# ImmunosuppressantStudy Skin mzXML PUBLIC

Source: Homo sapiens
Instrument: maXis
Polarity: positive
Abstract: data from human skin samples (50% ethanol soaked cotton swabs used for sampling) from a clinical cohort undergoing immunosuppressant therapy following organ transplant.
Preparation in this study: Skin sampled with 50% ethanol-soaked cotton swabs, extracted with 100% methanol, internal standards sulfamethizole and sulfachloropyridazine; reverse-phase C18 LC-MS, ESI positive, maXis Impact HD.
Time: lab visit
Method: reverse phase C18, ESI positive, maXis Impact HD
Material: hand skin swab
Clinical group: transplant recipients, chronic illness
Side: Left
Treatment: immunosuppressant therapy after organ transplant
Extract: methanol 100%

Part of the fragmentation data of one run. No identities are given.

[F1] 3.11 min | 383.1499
peak_mz   rel. int.
===================
121.0414  0.11
123.0469  0.14
123.0770  0.12
150.0663  0.13
151.0729  0.17
156.1381  0.34
164.0811  0.11
183.1491  1.00
184.1550  0.16
205.1301  0.12
248.1404  0.65
249.1427  0.55
365.1932  0.23
381.2214  0.21

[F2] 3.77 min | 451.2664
peak_mz   rel. int.
===================
107.0872  0.10
141.0899  0.10
241.1538  0.11
245.1373  0.14
251.1273  0.12
277.1487  0.12
295.1546  0.10
335.1765  0.13
349.1907  0.12
393.2208  0.10
434.2629  0.15
435.2713  0.11
449.2550  0.17
451.2647  1.00

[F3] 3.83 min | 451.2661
peak_mz   rel. int.
===================
144.0382  0.12
167.0702  0.15
167.1102  0.19
215.1422  0.13
233.1528  0.16
259.1544  0.10
335.1809  0.48
393.2271  0.14
394.2235  0.13
433.2603  0.17
434.2520  0.12
449.2472  0.28
449.2918  0.14
451.2658  1.00

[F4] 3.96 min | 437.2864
peak_mz   rel. int.
===================
121.0684  0.05
135.0766  0.08
137.0100  0.05
137.0936  0.05
141.0517  0.04
167.0096  0.05
377.2316  0.06
417.2567  0.05
419.1899  0.05
419.2738  0.16
420.2778  0.06
435.2412  0.28
435.2598  0.15
437.2856  1.00

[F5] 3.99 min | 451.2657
peak_mz   rel. int.
===================
111.0797  0.13
133.0996  0.11
161.0976  0.12
193.1165  0.10
233.1129  0.10
247.1441  0.10
333.1742  0.10
335.1826  0.92
377.1965  0.12
393.2238  0.37
433.2525  0.23
449.2496  0.27
449.2857  0.25
451.2654  1.00

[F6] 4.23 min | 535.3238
peak_mz   rel. int.
===================
157.1036  0.11
179.0713  0.11
207.0683  0.09
223.1367  0.17
249.1459  0.10
277.1394  0.10
293.1456  0.12
299.1597  0.16
335.1431  0.13
375.1750  0.11
419.2379  0.15
533.2709  0.19
533.3055  0.48
535.3215  1.00

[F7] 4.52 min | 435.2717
peak_mz   rel. int.
===================
109.1023  0.06
120.0858  0.06
125.0951  0.08
151.1120  0.07
189.1161  0.06
213.0834  0.06
227.1286  0.12
229.1451  0.08
245.2030  0.06
335.1803  0.09
417.2203  0.07
433.2227  0.10
433.2578  0.24
435.2712  1.00

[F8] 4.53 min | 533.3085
peak_mz   rel. int.
===================
135.1199  0.26
141.0944  0.21
171.1007  0.24
183.0956  0.22
191.1051  0.27
207.0956  0.26
277.1464  0.26
333.1735  0.24
335.1837  0.21
363.2086  0.31
417.2292  0.25
419.2446  0.24
531.2968  0.30
533.3080  1.00

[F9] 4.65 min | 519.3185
peak_mz   rel. int.
===================
123.0772  0.49
171.1033  0.38
181.0943  0.39
189.1135  0.38
213.1065  0.38
217.1065  0.38
227.1293  0.41
293.1527  0.36
317.1768  0.60
369.2298  0.38
419.2351  0.40
461.2873  0.44
517.2777  0.40
517.3105  1.00

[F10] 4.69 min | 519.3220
peak_mz   rel. int.
===================
93.0714   0.09
107.0850  0.13
112.0522  0.11
125.0951  0.12
145.0845  0.13
168.1467  0.09
171.1008  0.10
183.0981  0.09
195.0740  0.11
433.1885  0.10
502.3156  0.10
517.2722  0.18
517.3120  0.33
519.3276  1.00

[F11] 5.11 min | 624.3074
peak_mz   rel. int.
===================
209.0821  0.06
247.9329  0.05
393.9682  0.05
413.9778  0.11
435.2029  0.14
437.2127  0.10
455.9921  0.07
475.9968  0.11
477.9900  0.09
540.0059  0.21
558.0171  0.08
622.0289  1.00
622.3372  0.05
624.3079  0.17

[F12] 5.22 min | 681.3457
peak_mz   rel. int.
===================
145.1010  0.10
149.0934  0.10
162.0896  0.10
177.0886  0.17
267.1191  0.09
364.6670  0.10
409.2216  0.11
423.2319  0.12
493.2399  0.40
677.4407  0.09
678.3896  0.12
679.3229  0.23
679.4389  0.14
681.3466  1.00

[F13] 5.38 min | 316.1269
peak_mz   rel. int.
===================
91.0531   0.15
105.0331  0.89
106.0359  0.09
121.0633  0.06
149.0590  1.00
149.0985  0.06
150.0634  0.14
179.1060  0.06
203.1000  0.06
219.0269  0.06
238.0925  0.07
269.2646  0.06
272.1594  0.06
282.2779  0.07

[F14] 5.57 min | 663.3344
peak_mz   rel. int.
===================
125.0984  0.08
167.0742  0.05
184.0746  0.15
189.0947  0.05
227.1279  0.11
249.1102  0.15
250.1100  0.06
305.2313  0.05
437.2131  0.17
438.2184  0.07
475.2289  0.25
476.2445  0.07
661.3893  0.12
663.3336  1.00

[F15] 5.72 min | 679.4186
peak_mz   rel. int.
===================
125.0982  0.07
129.0551  0.07
179.1449  0.07
184.0755  0.07
227.1270  0.18
277.2146  0.07
291.1907  0.07
355.2517  0.07
397.2099  0.07
421.2027  0.09
491.3129  0.12
677.3483  0.20
677.4034  0.19
679.4157  1.00

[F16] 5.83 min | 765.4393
peak_mz   rel. int.
===================
167.0717  0.15
167.1062  0.11
175.1129  0.10
189.1084  0.21
195.1413  0.11
249.1155  0.10
333.2159  0.11
349.1943  0.10
351.2162  0.13
423.2083  0.10
437.2155  0.26
577.3345  0.42
763.4233  0.15
765.4407  1.00

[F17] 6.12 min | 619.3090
peak_mz   rel. int.
===================
125.0958  0.12
189.1120  0.11
227.1286  0.11
307.1823  0.11
321.2379  0.10
413.9829  0.09
415.2339  0.11
415.9702  0.13
455.9906  0.09
477.9900  0.23
499.3613  0.13
540.0084  0.39
558.0211  0.16
619.3082  1.00

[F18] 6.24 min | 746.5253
peak_mz   rel. int.
===================
89.0587   0.07
133.0856  0.11
227.1284  0.20
227.2004  1.00
228.2023  0.13
245.1365  0.11
386.2316  0.06
415.2318  0.08
417.2344  0.07
469.3190  0.06
475.2632  0.06
524.3482  0.06
686.4557  0.07
746.5354  0.15

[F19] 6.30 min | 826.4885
peak_mz   rel. int.
===================
97.1024   0.05
125.0960  0.09
171.1000  0.06
189.1142  0.16
227.1271  0.80
228.1317  0.08
245.1380  1.00
246.1400  0.09
257.2514  0.05
313.2744  0.78
314.2771  0.16
483.3664  0.34
484.3699  0.09
485.3707  0.05

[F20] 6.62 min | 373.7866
peak_mz   rel. int.
===================
91.0564   0.07
101.0560  0.07
123.1142  0.08
177.1155  0.07
229.0116  0.07
243.2115  0.07
283.2626  1.00
284.2651  0.45
285.2737  0.17
297.2816  0.07
324.3308  0.09
325.3314  0.15
326.3304  0.23
371.3878  0.07

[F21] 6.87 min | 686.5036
peak_mz   rel. int.
===================
89.0615   0.12
125.0951  0.10
133.0857  0.10
140.0706  0.11
189.1062  0.16
227.1281  0.28
255.1813  0.12
255.2327  1.00
283.2603  0.21
436.3107  0.10
463.3389  0.14
589.4282  0.32
590.4379  0.20
683.4321  0.15

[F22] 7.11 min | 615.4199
peak_mz   rel. int.
===================
89.0552   0.09
107.0831  0.08
131.0712  0.06
133.0851  0.11
135.1190  0.07
177.1086  0.10
219.1372  0.06
245.2221  0.06
283.2600  0.10
311.2938  0.19
312.2918  0.08
345.2054  0.07
613.3196  0.11
615.4199  1.00

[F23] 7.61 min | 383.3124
peak_mz   rel. int.
===================
95.0869   0.06
107.0480  0.06
119.0972  0.06
139.0886  0.06
145.0411  0.05
207.0957  0.05
214.2570  0.10
255.2962  0.09
324.3299  0.08
347.2914  0.08
368.4002  0.06
383.3134  1.00

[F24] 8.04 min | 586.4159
peak_mz   rel. int.
===================
109.0986  0.33
127.0786  0.53
131.0809  0.34
149.0947  0.35
187.1388  0.37
199.1282  0.60
203.0544  0.33
225.0773  0.38
249.1103  0.46
280.2659  0.47
284.2524  0.41
309.1154  0.36
312.2419  0.56
586.4105  1.00

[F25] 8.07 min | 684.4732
peak_mz   rel. int.
===================
89.0590   0.49
123.0805  0.53
133.0872  0.80
177.1098  0.36
187.0983  0.32
227.1270  1.00
228.1347  0.43
313.2724  0.40
377.2194  0.43
413.2167  0.66
421.2387  0.38
481.3517  0.68
552.3378  0.32
681.4476  0.47

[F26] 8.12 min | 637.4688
peak_mz   rel. int.
===================
89.0589   0.26
133.0862  0.30
203.1400  0.39
219.1333  0.24
255.2333  0.23
281.2486  0.23
283.2610  0.66
309.2771  0.47
310.2835  0.21
329.2399  0.38
337.3095  0.28
493.3271  0.32
634.4251  0.24
635.4489  1.00

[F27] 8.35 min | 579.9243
peak_mz   rel. int.
===================
115.0744  0.58
115.1116  0.47
117.0941  0.32
173.1517  1.00
175.1345  0.28
234.0719  0.31
255.2304  0.34
313.1910  0.33
371.2403  0.59
447.2859  0.36
487.3270  0.30
505.3529  0.30
577.4035  0.74
578.4178  0.35

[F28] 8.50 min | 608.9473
peak_mz   rel. int.
===================
95.0857   0.28
115.1116  0.25
117.0910  0.50
165.0873  0.25
171.1445  0.27
173.1536  1.00
174.1556  0.24
227.2015  0.34
231.1977  0.34
262.2566  0.35
281.2453  0.29
322.1606  0.30
427.2975  0.28
487.3225  0.25

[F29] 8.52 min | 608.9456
peak_mz   rel. int.
===================
117.0896  0.52
149.1000  0.48
153.0911  0.29
167.1097  0.33
173.1540  1.00
174.1559  0.23
231.1941  0.47
256.2323  0.23
262.2513  0.34
283.2641  0.23
304.1548  0.24
322.1656  0.41
369.2544  0.25
543.3864  0.27

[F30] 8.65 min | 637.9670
peak_mz   rel. int.
===================
115.1112  0.31
117.0902  0.55
173.1557  1.00
175.1333  0.50
231.1928  0.41
233.1758  0.52
255.2258  0.38
281.2444  0.24
283.2646  0.67
309.2797  0.36
371.2411  0.38
485.3459  0.26
621.4208  0.39
635.4488  0.31

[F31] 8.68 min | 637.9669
peak_mz   rel. int.
===================
107.0835  0.24
115.1131  0.36
117.0917  0.52
173.1527  1.00
174.1590  0.27
211.0922  0.20
231.1927  0.34
233.1776  0.25
283.2619  0.41
309.2784  0.40
311.2941  0.27
387.2715  0.28
429.2811  0.29
636.4462  0.26

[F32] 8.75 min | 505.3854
peak_mz   rel. int.
===================
109.0996  0.07
133.1027  0.05
183.0707  0.06
184.0193  0.06
199.1716  0.09
255.0604  0.05
256.2708  0.06
291.1277  0.06
307.2246  0.06
325.1514  0.06
349.1564  0.05
449.2130  0.06
503.2818  0.08
505.3860  1.00

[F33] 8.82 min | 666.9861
peak_mz   rel. int.
===================
115.1118  0.32
117.0902  0.26
173.1537  1.00
174.1552  0.22
175.1344  0.31
231.1948  0.24
233.1724  0.13
309.2833  0.17
310.2778  0.14
359.2177  0.14
369.2598  0.16
429.2822  0.15
445.3087  0.12
487.3249  0.12

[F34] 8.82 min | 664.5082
peak_mz   rel. int.
===================
115.1124  0.31
117.0908  0.45
173.1534  1.00
227.1976  0.22
231.1952  0.36
233.1706  0.33
283.2618  0.44
309.2774  0.23
311.2208  0.22
371.2398  0.24
427.3054  0.21
661.4640  0.47
662.4666  0.49
662.5381  0.24

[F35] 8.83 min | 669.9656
peak_mz   rel. int.
===================
115.1118  0.04
173.1532  0.11
174.1576  0.04
231.1953  0.04
311.2179  0.05
312.2227  0.04
317.1665  0.04
361.2351  0.05
401.2256  0.05
413.2657  0.05
417.2257  0.07
429.2797  0.04
621.4154  0.04
669.9645  1.00

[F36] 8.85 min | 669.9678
peak_mz   rel. int.
===================
115.1121  0.09
173.1544  0.09
231.1957  0.08
283.2598  0.08
284.2681  0.05
309.2780  0.05
313.1937  0.05
317.1736  0.06
361.2334  0.12
377.2290  0.05
417.2253  0.14
429.2838  0.06
543.3848  0.05
669.9670  1.00

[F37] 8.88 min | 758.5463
peak_mz   rel. int.
===================
133.0873  0.26
227.1273  0.25
239.0909  0.15
241.2004  0.21
401.2220  0.15
484.3854  0.16
501.2831  0.24
503.2891  0.18
755.5296  0.24
755.5917  0.27
756.5135  0.15
756.5320  0.16
756.5796  0.33
758.5453  1.00

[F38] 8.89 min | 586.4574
peak_mz   rel. int.
===================
171.1185  0.05
181.0839  0.06
281.2487  0.06
301.1413  0.25
303.1541  0.12
305.1706  0.05
318.1800  0.05
319.1885  0.05
397.3470  0.12
398.3529  0.08
411.3628  1.00
412.3658  0.31
413.3589  0.07
438.2958  0.05

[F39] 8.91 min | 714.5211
peak_mz   rel. int.
===================
161.0977  0.05
205.0813  0.05
271.1077  0.05
279.2378  0.05
309.2769  0.08
398.1908  0.05
403.2476  0.07
429.2667  0.05
431.2744  0.05
711.5779  0.06
712.5035  0.05
712.5480  0.10
712.5875  0.11
714.5207  1.00

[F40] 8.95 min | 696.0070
peak_mz   rel. int.
===================
115.1111  0.29
117.0907  0.67
173.1532  1.00
174.1553  0.27
175.1320  0.19
214.1588  0.22
231.1947  0.75
289.2348  0.19
309.2790  0.25
311.2170  0.18
313.1972  0.29
369.2560  0.23
429.2786  0.23
693.4796  0.26

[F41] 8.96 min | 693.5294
peak_mz   rel. int.
===================
115.1118  0.29
117.0910  0.39
173.1534  1.00
175.1314  0.24
191.1650  0.14
231.1941  0.44
233.1737  0.27
289.2379  0.16
309.2786  0.31
369.2589  0.17
371.2379  0.20
379.2401  0.22
487.3229  0.15
691.5088  0.34

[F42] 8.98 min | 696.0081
peak_mz   rel. int.
===================
115.0752  0.14
115.1108  0.53
117.0898  0.24
173.1536  1.00
174.1587  0.22
175.1311  0.16
231.1957  0.25
233.1730  0.31
289.2361  0.15
311.2188  0.22
369.2581  0.32
371.2360  0.16
377.2280  0.16
429.2820  0.16

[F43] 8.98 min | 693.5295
peak_mz   rel. int.
===================
115.1128  0.62
117.0905  0.40
173.1535  1.00
175.1329  0.17
195.1282  0.14
231.1960  0.32
233.1726  0.22
309.2791  0.29
310.2849  0.15
311.2219  0.14
371.2335  0.16
389.2500  0.18
429.2825  0.27
691.5002  0.20

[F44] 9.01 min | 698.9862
peak_mz   rel. int.
===================
93.0703   0.03
115.1115  0.05
117.0924  0.05
173.1527  0.16
231.1933  0.08
239.1276  0.04
295.1530  0.04
313.1957  0.05
347.2727  0.04
359.2265  0.04
415.2076  0.05
417.2250  0.08
543.3875  0.04
698.9877  1.00

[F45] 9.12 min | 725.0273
peak_mz   rel. int.
===================
115.1102  0.50
117.0902  0.19
173.1529  1.00
175.1304  0.13
231.1948  0.30
233.1746  0.14
262.2470  0.15
283.2604  0.15
284.2675  0.20
294.1305  0.13
313.1942  0.15
369.2579  0.14
371.2389  0.21
429.2809  0.23

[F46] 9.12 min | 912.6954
peak_mz   rel. int.
===================
199.1684  0.20
200.1714  0.02
227.2002  0.86
228.2045  0.12
253.2170  0.03
255.2307  1.00
256.2345  0.19
257.2361  0.02
271.2281  0.04
283.2627  0.26
284.2682  0.03
311.2914  0.04
387.3125  0.03
912.6909  0.20

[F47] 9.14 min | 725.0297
peak_mz   rel. int.
===================
115.1131  0.21
117.0918  0.24
173.1534  1.00
231.1940  0.23
232.1978  0.17
283.2643  0.15
284.2737  0.17
291.2175  0.10
369.2551  0.12
371.2538  0.12
393.2336  0.11
429.2815  0.18
485.3430  0.12
722.5662  0.10

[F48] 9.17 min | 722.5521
peak_mz   rel. int.
===================
115.1122  0.12
173.1532  0.33
175.1336  0.09
231.1962  0.12
233.1763  0.08
262.2523  0.08
283.2633  1.00
284.2665  0.16
411.3629  0.08
427.3036  0.07
429.2798  0.07
719.5067  0.07
719.5474  0.10
722.5563  0.07

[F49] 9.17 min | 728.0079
peak_mz   rel. int.
===================
115.1107  0.07
173.1540  0.20
232.1925  0.06
243.1756  0.06
262.2549  0.20
263.2538  0.06
281.2512  0.07
369.2536  0.06
419.2458  0.06
469.2928  0.06
487.3294  0.06
546.5202  0.07
725.5898  0.51
728.0092  1.00

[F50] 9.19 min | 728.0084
peak_mz   rel. int.
===================
87.0428   0.09
115.1112  0.12
117.0927  0.10
173.1540  0.30
231.1993  0.11
249.1216  0.09
262.2552  0.09
263.2522  0.10
387.2726  0.13
391.2480  0.11
429.2842  0.11
685.4370  0.09
725.5926  0.78
728.0103  1.00

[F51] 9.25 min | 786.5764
peak_mz   rel. int.
===================
124.0873  0.10
234.1571  0.10
256.2358  0.11
262.2539  0.12
305.1391  0.09
309.2780  0.41
345.2018  0.12
501.2798  0.16
502.2784  0.15
529.3579  0.09
608.5620  0.12
783.4688  0.09
783.5478  0.09
786.5759  1.00

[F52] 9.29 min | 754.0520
peak_mz   rel. int.
===================
115.1134  0.21
117.0913  0.16
173.1533  0.68
175.1338  0.19
227.2016  0.61
228.2028  0.19
231.1954  0.35
233.1768  0.17
311.2176  0.14
371.2437  0.22
411.3585  0.15
429.2812  0.20
711.3831  0.24
751.6066  1.00

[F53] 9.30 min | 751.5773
peak_mz   rel. int.
===================
115.1118  0.49
117.0923  0.26
173.1537  1.00
174.1579  0.17
175.1327  0.23
227.2019  0.24
231.1975  0.33
233.1766  0.25
309.2792  0.34
310.2853  0.32
371.2358  0.13
709.3843  0.18
711.3822  0.15
749.5626  0.16

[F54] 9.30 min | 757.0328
peak_mz   rel. int.
===================
115.1103  0.08
173.1529  0.13
185.1316  0.07
227.1307  0.04
283.2666  0.05
291.1576  0.04
387.2723  0.06
389.2508  0.05
429.2861  0.04
486.3403  0.04
753.5513  0.04
753.6182  0.07
754.6112  0.05
757.0305  1.00

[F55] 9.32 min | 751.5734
peak_mz   rel. int.
===================
115.1118  0.39
117.0922  0.39
173.1536  1.00
175.1333  0.27
227.2018  0.47
231.1945  0.24
233.1737  0.19
255.2276  0.20
269.2476  0.37
389.2568  0.20
709.3825  0.37
711.3775  0.27
748.5402  0.23
749.5917  0.20

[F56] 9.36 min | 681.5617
peak_mz   rel. int.
===================
183.1088  0.09
209.1175  0.11
235.1307  0.07
279.1598  0.07
283.2653  0.13
284.2697  0.07
309.2808  0.09
343.2254  0.14
361.2377  0.11
399.2105  0.07
401.2310  0.52
495.2649  0.08
679.5472  0.09
681.5630  1.00

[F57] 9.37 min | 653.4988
peak_mz   rel. int.
===================
145.0997  0.03
147.1159  0.03
228.2059  0.03
239.0986  0.04
256.2353  0.03
257.2378  0.03
283.2638  0.04
309.2808  0.03
311.3035  0.02
385.2273  0.03
395.3679  0.02
650.5297  0.03
651.5411  0.04
653.4970  1.00

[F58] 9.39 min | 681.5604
peak_mz   rel. int.
===================
141.0940  0.09
153.0911  0.15
183.1022  0.09
205.1228  0.08
223.1317  0.11
279.1603  0.21
283.2638  0.15
297.1687  0.12
343.2266  0.10
361.2368  0.14
379.2503  0.11
401.2312  0.85
607.3868  0.08
681.5637  1.00

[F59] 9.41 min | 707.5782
peak_mz   rel. int.
===================
101.0704  0.04
151.1119  0.04
175.1119  0.04
209.0784  0.04
227.1959  0.05
255.2343  0.10
267.1635  0.03
269.2506  0.04
307.2534  0.03
309.2780  0.09
310.2846  0.05
393.2249  0.03
705.5252  0.15
707.5822  1.00

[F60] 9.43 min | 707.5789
peak_mz   rel. int.
===================
101.0722  0.04
125.0974  0.04
215.1368  0.04
221.1539  0.04
227.2003  0.16
255.2313  0.19
269.2462  0.12
283.2652  0.12
309.2792  0.08
310.2825  0.06
379.2422  0.04
704.5582  0.05
705.5249  0.06
707.5801  1.00

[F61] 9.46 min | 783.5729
peak_mz   rel. int.
===================
115.1114  0.54
117.0905  0.33
173.1536  1.00
174.1599  0.29
231.1971  0.36
233.1770  0.25
283.2635  0.49
311.2939  0.19
347.2748  0.21
371.2404  0.29
395.3883  0.19
429.2818  0.20
781.5941  0.36
783.5832  0.47

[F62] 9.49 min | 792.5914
peak_mz   rel. int.
===================
133.0850  0.11
141.0680  0.09
219.1412  0.11
240.0932  0.11
255.1210  0.09
267.1218  0.11
281.2477  0.09
295.2624  0.11
309.2776  0.22
623.4589  0.18
730.5234  0.09
789.5762  0.23
790.5797  0.32
792.5923  1.00

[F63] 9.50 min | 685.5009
peak_mz   rel. int.
===================
317.1721  0.12
361.2341  0.05
375.2405  0.05
377.2251  0.06
401.2296  1.00
402.2329  0.26
403.2432  0.17
404.2469  0.07
625.5205  0.05
681.5746  0.06
682.5609  0.24
683.4825  0.05
683.5621  0.10
685.4987  0.42

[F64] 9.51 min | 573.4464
peak_mz   rel. int.
===================
181.0805  0.04
227.2005  0.22
233.1138  1.00
234.1188  0.20
251.1261  0.06
255.2366  0.04
261.1440  0.06
263.1595  0.16
291.1917  0.17
292.1934  0.06
295.3096  0.04
571.3488  0.04
571.5001  0.06
573.4463  0.32

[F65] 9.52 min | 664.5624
peak_mz   rel. int.
===================
117.0889  0.26
199.1690  0.39
227.1981  0.30
233.1754  0.20
255.2264  0.25
269.2471  0.23
281.2439  0.24
283.2623  0.58
284.2656  0.35
309.2779  0.54
310.2819  0.26
661.4936  0.34
662.4870  0.19
664.5553  1.00

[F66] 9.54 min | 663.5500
peak_mz   rel. int.
===================
117.0895  0.10
121.1018  0.05
135.0758  0.05
207.1355  0.06
233.1740  0.11
281.2466  0.06
283.2620  0.28
309.2769  0.16
310.2775  0.06
311.2936  0.10
349.2030  0.06
371.2392  0.06
661.5023  0.20
663.5530  1.00

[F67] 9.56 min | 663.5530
peak_mz   rel. int.
===================
117.0910  0.05
175.1326  0.08
203.1295  0.05
233.1774  0.05
283.2604  0.15
284.2751  0.04
309.2795  0.13
310.2822  0.05
311.2959  0.06
313.2023  0.04
505.3321  0.04
563.3690  0.05
661.4927  0.08
663.5505  1.00

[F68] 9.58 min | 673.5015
peak_mz   rel. int.
===================
227.2008  0.15
279.2362  0.13
283.2632  0.40
309.2758  0.16
333.1711  0.40
345.2375  0.13
361.2335  0.25
386.2316  0.15
389.2292  0.18
390.2296  0.20
671.3724  0.13
671.5190  0.21
671.5864  0.21
673.5015  1.00

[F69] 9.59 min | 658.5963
peak_mz   rel. int.
===================
213.1053  0.03
233.1132  0.07
281.1093  0.04
283.2617  0.03
303.2063  0.04
305.2382  0.04
307.2717  0.04
309.2793  1.00
310.2816  0.29
312.2962  0.04
347.2165  0.13
373.2347  0.05
375.2364  0.05
656.4890  0.05

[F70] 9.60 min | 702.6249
peak_mz   rel. int.
===================
255.2277  0.07
283.2600  0.06
309.2786  1.00
310.2815  0.18
311.2921  0.06
361.2348  0.37
362.2375  0.07
363.2431  0.04
377.2230  0.07
401.2288  0.21
402.2352  0.06
403.2407  0.05
699.5199  0.09
700.5280  0.11

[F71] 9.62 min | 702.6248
peak_mz   rel. int.
===================
133.0854  0.06
175.1352  0.07
255.2320  0.07
283.2621  0.09
309.2793  1.00
310.2817  0.32
360.2211  0.07
361.1969  0.06
361.2361  0.32
362.2365  0.13
401.2314  0.09
466.3199  0.06
700.5270  0.07
700.5746  0.08

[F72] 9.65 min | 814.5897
peak_mz   rel. int.
===================
115.1136  0.43
117.0903  0.36
167.1083  0.33
173.1530  1.00
231.1931  0.64
284.2647  0.41
285.2762  0.35
345.2093  0.41
371.2458  0.44
429.2885  0.40
501.2852  0.50
679.4642  0.51
795.5397  0.32
811.5903  0.54

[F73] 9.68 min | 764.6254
peak_mz   rel. int.
===================
171.1406  0.03
199.1706  0.06
227.2015  1.00
228.2045  0.17
255.2330  0.47
256.2346  0.12
283.2646  0.86
284.2670  0.15
307.1886  0.04
311.2938  0.06
427.2850  0.03
761.5709  0.08
762.5821  0.03
764.6232  0.06

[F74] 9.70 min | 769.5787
peak_mz   rel. int.
===================
133.0840  0.06
227.2032  0.08
228.2090  0.08
255.2363  0.05
283.2654  0.06
284.2629  0.06
285.2673  0.06
311.2941  0.05
312.2987  0.08
485.2935  0.17
487.3115  0.07
767.5536  0.10
767.6012  0.06
769.5815  1.00

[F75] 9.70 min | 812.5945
peak_mz   rel. int.
===================
99.0787   0.55
173.1543  1.00
175.1342  0.58
203.1034  0.44
231.1974  0.94
233.1779  0.46
307.2462  0.40
371.2435  0.51
429.2815  0.39
485.2823  0.45
487.3208  0.38
501.2731  0.42
501.3311  0.45
812.5933  0.52

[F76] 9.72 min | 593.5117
peak_mz   rel. int.
===================
89.0608   0.05
119.0775  0.05
211.0899  0.06
219.1746  0.05
255.0897  0.05
283.2524  0.08
284.2698  0.07
297.2887  0.07
307.1481  0.05
310.3105  0.06
379.1759  0.06
391.2343  0.05
591.4626  0.09
593.5114  1.00

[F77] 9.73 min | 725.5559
peak_mz   rel. int.
===================
133.0856  0.03
149.0939  0.04
209.1212  0.03
256.2354  0.03
283.2681  0.03
307.2610  0.03
309.2849  0.03
361.2334  0.04
375.2191  0.03
385.2331  0.03
386.2314  0.04
411.3648  0.07
723.5665  0.05
725.5561  1.00

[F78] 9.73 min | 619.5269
peak_mz   rel. int.
===================
86.0884   0.06
147.1180  0.08
183.1055  0.06
195.0979  0.07
195.1174  0.05
209.0776  0.09
223.0984  0.05
295.2560  0.05
329.9597  0.05
573.3593  0.06
574.3633  0.06
617.4739  0.54
617.6082  0.06
619.5267  1.00

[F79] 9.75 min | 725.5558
peak_mz   rel. int.
===================
127.0090  0.07
239.2655  0.05
283.2604  0.07
297.1783  0.05
303.1574  0.06
385.2387  0.05
443.2747  0.06
444.2710  0.06
468.3378  0.05
469.2862  0.07
579.4397  0.05
722.4946  0.05
723.5831  0.12
725.5528  1.00

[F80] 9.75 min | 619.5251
peak_mz   rel. int.
===================
121.1067  0.07
123.0456  0.07
147.0121  0.07
183.1071  0.07
197.0775  0.06
237.1438  0.08
256.1271  0.06
287.1608  0.09
335.3381  0.07
347.2231  0.09
540.0034  0.13
617.4139  0.08
617.4752  0.30
619.5281  1.00

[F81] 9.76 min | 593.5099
peak_mz   rel. int.
===================
119.0862  0.07
176.1149  0.07
197.0803  0.09
227.1960  0.07
249.1098  0.07
251.1275  0.10
263.1609  0.10
299.0591  0.07
324.8064  0.07
389.0819  0.07
459.3781  0.07
591.3879  0.10
591.4633  0.19
593.5098  1.00

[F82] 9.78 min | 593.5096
peak_mz   rel. int.
===================
103.0414  0.07
104.0160  0.06
121.1014  0.06
123.0401  0.06
124.1189  0.07
174.0121  0.06
181.0808  0.06
206.1564  0.07
255.2354  0.11
273.7878  0.06
310.3066  0.08
590.4785  0.08
591.4718  0.08
593.5086  1.00

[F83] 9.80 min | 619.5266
peak_mz   rel. int.
===================
89.0419   0.04
105.0015  0.05
123.0766  0.06
179.0767  0.05
217.1565  0.05
227.2001  0.05
287.1717  0.05
310.2744  0.05
313.1765  0.05
349.1743  0.05
416.9794  0.05
449.2297  0.05
617.4691  0.09
619.5251  1.00

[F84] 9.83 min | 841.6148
peak_mz   rel. int.
===================
115.1121  0.22
117.0902  0.70
173.1529  0.51
214.1575  0.23
231.1984  0.18
255.2363  0.20
311.2240  0.29
371.2402  0.23
430.2758  0.18
445.2915  0.25
837.6346  0.26
838.6356  1.00
839.6341  0.88
841.6221  0.69

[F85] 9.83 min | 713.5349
peak_mz   rel. int.
===================
153.0910  0.06
311.2961  0.06
312.3027  0.08
363.2203  0.05
369.1910  0.05
401.2284  1.00
402.2311  0.34
403.2393  0.08
416.2846  0.05
710.5533  0.07
711.5125  0.11
711.5853  0.06
711.6738  0.05
713.5311  0.50

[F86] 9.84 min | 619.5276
peak_mz   rel. int.
===================
125.9946  0.09
141.0449  0.08
157.1209  0.08
183.0615  0.13
195.0644  0.09
197.0730  0.09
200.1706  0.08
209.0796  0.13
215.0255  0.08
285.2879  0.09
311.1852  0.09
476.0001  0.10
617.4658  0.11
619.5269  1.00

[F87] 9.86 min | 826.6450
peak_mz   rel. int.
===================
121.0627  0.22
197.0778  0.23
235.1001  0.24
256.2360  0.38
263.2550  0.21
310.2972  0.21
323.1653  0.20
485.2881  0.25
487.3086  0.20
621.4074  0.26
823.6360  0.37
824.6025  0.35
824.7573  0.23
826.6433  1.00
